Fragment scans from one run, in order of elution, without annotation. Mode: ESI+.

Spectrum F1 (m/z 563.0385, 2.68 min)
mz_values <- c(363.015, 345.001, 326.986, 311.019, 295.008, 294.016, 293.014, 279.089, 271.031, 156.012)
intensity_values <- c(15, 18, 4, 7, 15, 16, 100, 12, 8, 13)

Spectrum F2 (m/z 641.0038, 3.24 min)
mz_values <- c(622.023, 603.023, 602.023, 582.012, 540.014)
intensity_values <- c(9, 13, 100, 7, 8)

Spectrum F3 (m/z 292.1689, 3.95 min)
mz_values <- c(292.170, 247.111, 232.093, 230.103, 229.101, 228.093, 219.115, 219.082, 218.105, 217.101, 216.092, 205.096, 204.092, 203.085, 202.076, 193.099, 192.089, 191.086, 178.077, 141.071, 91.056, 84.083)
intensity_values <- c(18, 8, 7, 14, 100, 23, 37, 8, 6, 16, 8, 8, 31, 11, 6, 5, 7, 34, 36, 6, 11, 10)

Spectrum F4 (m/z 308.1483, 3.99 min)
mz_values <- c(245.102, 238.087, 218.023, 173.058, 156.077, 156.011, 155.068, 154.060, 141.054, 125.058, 108.045, 92.051)
intensity_values <- c(11, 4, 12, 6, 100, 41, 8, 13, 5, 5, 38, 19)

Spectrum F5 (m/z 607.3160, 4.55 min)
mz_values <- c(279.193, 278.190, 233.131)
intensity_values <- c(23, 100, 14)

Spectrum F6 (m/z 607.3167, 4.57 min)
mz_values <- c(279.194, 278.190, 233.132)
intensity_values <- c(24, 100, 11)

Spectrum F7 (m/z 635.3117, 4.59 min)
mz_values <- c(313.122, 312.121, 279.194, 278.190, 233.133)
intensity_values <- c(7, 24, 17, 100, 11)

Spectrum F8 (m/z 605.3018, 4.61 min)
mz_values <- c(279.192, 278.189, 233.132, 117.071)
intensity_values <- c(17, 100, 12, 4)

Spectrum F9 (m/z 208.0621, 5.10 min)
mz_values <- c(196.556, 184.112, 84.961, 70.982)
intensity_values <- c(11, 100, 16, 10)

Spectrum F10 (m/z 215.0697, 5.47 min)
mz_values <- c(212.106, 196.111, 190.050, 185.113, 184.111, 156.082, 139.027, 121.018, 103.008)
intensity_values <- c(81, 10, 4, 7, 100, 7, 6, 9, 7)

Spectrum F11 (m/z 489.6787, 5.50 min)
mz_values <- c(489.679, 388.107, 343.120, 342.117, 334.098, 333.113, 329.105, 328.102, 319.097, 316.086, 314.087, 305.082, 269.099, 268.096)
intensity_values <- c(9, 8, 12, 100, 9, 36, 5, 48, 12, 5, 23, 5, 5, 31)

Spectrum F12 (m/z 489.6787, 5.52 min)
mz_values <- c(489.678, 388.106, 343.120, 342.118, 334.098, 333.113, 329.106, 328.102, 319.097, 316.085, 314.086, 305.082, 269.100, 268.096)
intensity_values <- c(7, 9, 12, 100, 10, 33, 6, 48, 11, 6, 25, 4, 6, 34)

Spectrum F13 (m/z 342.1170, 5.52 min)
mz_values <- c(342.118, 340.128, 335.099, 334.096, 328.102, 319.100, 316.085, 314.084, 298.072, 292.083, 286.110, 269.099, 268.096, 212.105)
intensity_values <- c(11, 6, 9, 43, 20, 7, 25, 15, 6, 8, 8, 14, 100, 11)

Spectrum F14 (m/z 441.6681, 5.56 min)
mz_values <- c(417.105, 416.101, 398.092, 388.106, 388.073, 378.084, 360.077, 346.093, 343.120, 342.117, 335.092, 334.096, 333.115, 328.103, 328.053, 319.096, 317.087, 316.086, 314.086, 298.072, 269.102, 268.096)
intensity_values <- c(15, 100, 52, 16, 20, 13, 11, 8, 14, 84, 10, 80, 26, 74, 8, 17, 7, 45, 31, 14, 15, 85)

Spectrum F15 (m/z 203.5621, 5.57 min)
mz_values <- c(184.110, 156.079, 103.008, 56.967)
intensity_values <- c(100, 12, 13, 14)

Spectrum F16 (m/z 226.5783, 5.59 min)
mz_values <- c(212.105, 189.547, 184.112, 121.018)
intensity_values <- c(100, 45, 95, 25)

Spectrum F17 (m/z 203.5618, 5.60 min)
mz_values <- c(184.111, 121.021)
intensity_values <- c(100, 9)

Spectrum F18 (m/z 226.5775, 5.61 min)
mz_values <- c(213.110, 212.106, 184.112, 103.006)
intensity_values <- c(33, 59, 100, 12)

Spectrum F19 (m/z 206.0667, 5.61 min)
mz_values <- c(185.116, 184.112, 174.987, 156.080, 121.019, 103.007)
intensity_values <- c(15, 100, 5, 7, 7, 8)

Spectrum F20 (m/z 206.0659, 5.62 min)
mz_values <- c(196.111, 185.117, 184.112, 184.072, 183.100, 168.080, 156.080, 121.018, 103.008, 84.962)
intensity_values <- c(8, 14, 100, 4, 4, 6, 8, 5, 7, 7)

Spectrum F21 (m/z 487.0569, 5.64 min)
mz_values <- c(388.106, 378.088, 343.118, 342.118, 334.096, 333.113, 328.102, 319.098, 316.086, 314.086, 268.096)
intensity_values <- c(5, 4, 6, 100, 10, 37, 46, 9, 7, 22, 29)

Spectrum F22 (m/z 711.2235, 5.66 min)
mz_values <- c(711.218, 417.104, 416.101, 399.095, 398.092, 336.121)
intensity_values <- c(6, 26, 100, 9, 45, 6)

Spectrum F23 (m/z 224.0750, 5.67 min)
mz_values <- c(212.106, 184.112, 119.962, 113.964, 103.010)
intensity_values <- c(100, 65, 26, 28, 24)

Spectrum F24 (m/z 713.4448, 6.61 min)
mz_values <- c(713.444, 184.072)
intensity_values <- c(100, 4)

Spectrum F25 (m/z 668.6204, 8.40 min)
mz_values <- c(668.617, 312.294, 311.293, 284.267, 283.261, 226.951, 158.966)
intensity_values <- c(42, 24, 92, 16, 100, 4, 5)

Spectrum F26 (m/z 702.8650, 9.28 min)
mz_values <- c(699.653, 605.549, 430.915, 362.918, 339.292, 312.296, 226.951, 184.075, 158.964, 90.978)
intensity_values <- c(5, 7, 13, 10, 7, 7, 100, 11, 13, 11)

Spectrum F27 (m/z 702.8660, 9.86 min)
mz_values <- c(430.911, 362.926, 312.294, 294.938, 265.964, 227.957, 226.951, 158.961, 90.978)
intensity_values <- c(7, 11, 6, 5, 9, 7, 100, 20, 7)

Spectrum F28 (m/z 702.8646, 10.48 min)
mz_values <- c(362.926, 294.935, 265.964, 226.951, 216.919, 158.964, 129.987, 90.978)
intensity_values <- c(15, 6, 11, 100, 4, 28, 5, 15)

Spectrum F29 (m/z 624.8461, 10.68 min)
mz_values <- c(623.030, 622.030, 540.005, 477.988, 226.951)
intensity_values <- c(15, 100, 10, 4, 5)

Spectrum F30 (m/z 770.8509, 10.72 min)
mz_values <- c(430.913, 362.925, 294.939, 265.962, 227.956, 226.951, 216.923, 158.964, 129.987, 90.977)
intensity_values <- c(20, 35, 10, 18, 4, 100, 7, 19, 5, 6)

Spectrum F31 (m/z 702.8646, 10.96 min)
mz_values <- c(430.912, 362.924, 294.940, 265.959, 227.954, 226.951, 158.964, 90.977)
intensity_values <- c(5, 15, 6, 6, 5, 100, 23, 7)

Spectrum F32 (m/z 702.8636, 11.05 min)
mz_values <- c(430.913, 362.925, 294.937, 265.959, 227.957, 226.951, 158.964, 90.977)
intensity_values <- c(4, 17, 5, 6, 6, 100, 28, 10)

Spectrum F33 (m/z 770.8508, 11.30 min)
mz_values <- c(430.915, 362.925, 294.939, 265.961, 226.951, 158.964, 90.979)
intensity_values <- c(13, 23, 7, 12, 100, 16, 8)

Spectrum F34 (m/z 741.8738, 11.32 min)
mz_values <- c(469.921, 401.934, 362.924, 336.926, 333.945, 294.937, 266.965, 265.961, 243.943, 226.950, 216.921, 200.952, 197.974, 158.963, 129.988, 90.977)
intensity_values <- c(8, 23, 7, 5, 7, 6, 8, 100, 5, 69, 5, 11, 9, 24, 22, 9)

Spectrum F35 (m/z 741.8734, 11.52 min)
mz_values <- c(469.922, 430.910, 401.938, 362.930, 333.948, 294.939, 266.963, 265.962, 236.984, 227.961, 226.951, 226.918, 197.971, 158.962, 129.988, 90.979)
intensity_values <- c(7, 6, 21, 17, 7, 9, 5, 93, 4, 4, 100, 4, 13, 26, 16, 9)

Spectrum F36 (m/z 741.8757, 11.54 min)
mz_values <- c(469.924, 401.937, 362.924, 333.948, 266.962, 265.962, 227.955, 226.951, 200.949, 197.974, 158.964, 129.988, 90.976)
intensity_values <- c(7, 15, 10, 4, 5, 99, 4, 100, 6, 8, 29, 19, 5)

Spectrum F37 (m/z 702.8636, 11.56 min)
mz_values <- c(430.914, 362.924, 294.937, 265.961, 226.951, 158.963, 90.978)
intensity_values <- c(6, 12, 4, 6, 100, 19, 4)

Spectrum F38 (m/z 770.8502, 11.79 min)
mz_values <- c(430.913, 362.926, 294.938, 265.961, 227.953, 226.950, 158.964, 90.978)
intensity_values <- c(13, 25, 5, 7, 5, 100, 13, 7)

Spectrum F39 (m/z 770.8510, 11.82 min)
mz_values <- c(430.910, 362.926, 294.936, 265.960, 226.951, 158.963)
intensity_values <- c(12, 24, 7, 9, 100, 17)

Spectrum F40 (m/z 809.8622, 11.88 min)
mz_values <- c(469.923, 447.906, 430.910, 401.938, 362.922, 333.949, 304.980, 294.941, 266.964, 265.962, 226.951, 197.975, 158.964, 129.987, 90.976)
intensity_values <- c(8, 4, 7, 30, 18, 7, 5, 7, 10, 100, 90, 6, 20, 20, 7)

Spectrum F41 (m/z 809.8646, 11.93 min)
mz_values <- c(469.923, 430.916, 401.935, 362.923, 333.950, 304.975, 294.938, 265.961, 227.951, 226.951, 200.951, 197.974, 158.964, 129.987, 90.977)
intensity_values <- c(17, 9, 17, 15, 5, 6, 6, 100, 5, 94, 4, 10, 16, 16, 10)

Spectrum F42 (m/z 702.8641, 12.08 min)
mz_values <- c(430.911, 362.925, 226.950, 158.964, 90.977)
intensity_values <- c(5, 13, 100, 21, 8)

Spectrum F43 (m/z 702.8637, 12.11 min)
mz_values <- c(430.911, 362.926, 294.938, 226.951, 158.965, 90.978)
intensity_values <- c(6, 13, 8, 100, 22, 6)

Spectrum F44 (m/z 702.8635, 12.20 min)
mz_values <- c(430.914, 362.925, 294.939, 226.951, 158.964, 90.978)
intensity_values <- c(9, 16, 5, 100, 22, 8)

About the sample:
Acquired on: impact
Preparation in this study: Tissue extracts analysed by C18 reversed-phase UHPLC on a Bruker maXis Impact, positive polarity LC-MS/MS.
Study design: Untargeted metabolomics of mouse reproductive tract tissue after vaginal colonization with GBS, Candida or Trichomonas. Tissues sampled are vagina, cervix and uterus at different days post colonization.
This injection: run type: standard; material: standard mix; method: C18 RP-UHPLC positive maXis Impact
